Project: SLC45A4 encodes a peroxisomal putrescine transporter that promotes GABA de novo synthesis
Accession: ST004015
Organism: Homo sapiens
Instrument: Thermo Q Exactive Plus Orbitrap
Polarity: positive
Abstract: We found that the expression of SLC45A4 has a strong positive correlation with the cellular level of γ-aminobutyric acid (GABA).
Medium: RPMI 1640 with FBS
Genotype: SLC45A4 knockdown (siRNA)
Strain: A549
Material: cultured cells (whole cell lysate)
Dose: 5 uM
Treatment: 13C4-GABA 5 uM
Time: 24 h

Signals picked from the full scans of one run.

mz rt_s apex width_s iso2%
285.188 5 3.2e4 5 -
213.930 6 4.6e4 71 -
387.951 6 4.1e4 70 -
382.968 7 4.9e4 72 -
371.919 7 3.7e4 66 -
198.055 7 3.2e4 4 -
189.969 7 1.1e5 74 -
281.929 7 3.4e4 51 -
350.933 7 3.2e4 3 -
184.003 8 1.5e5 74 -
192.944 8 4.6e4 6 -
147.959 8 4.1e4 69 -
463.937 8 3.2e4 15 -
224.979 8 1.9e5 74 -
305.948 8 9.9e4 74 -
225.029 8 8.7e4 73 -
289.916 8 4.7e4 68 -
232.936 8 4.2e4 5 -
268.930 8 3.1e4 4 -
229.962 9 6.8e4 72 -
341.941 9 3.7e4 67 -
330.008 9 3.3e4 10 -
274.909 11 3.1e4 16 -
266.005 12 3.2e4 11 -
195.044 12 3.1e4 19 -
318.899 12 2.9e4 10 -
225.195 14 2.9e4 8 -
267.171 14 3.5e4 25 -
344.227 15 3.2e4 15 -
296.206 15 3.1e4 37 -
209.153 16 2.9e4 16 -
207.027 16 3.5e4 25 -
296.170 16 3.1e4 2 -
303.977 18 3.1e4 26 -
136.940 18 3.7e4 64 -
267.195 18 3.3e4 13 -
84.064 19 3.3e4 4 -
179.994 19 3.3e4 18 -
392.347 19 3.3e4 66 -
354.941 19 3.0e4 36 -
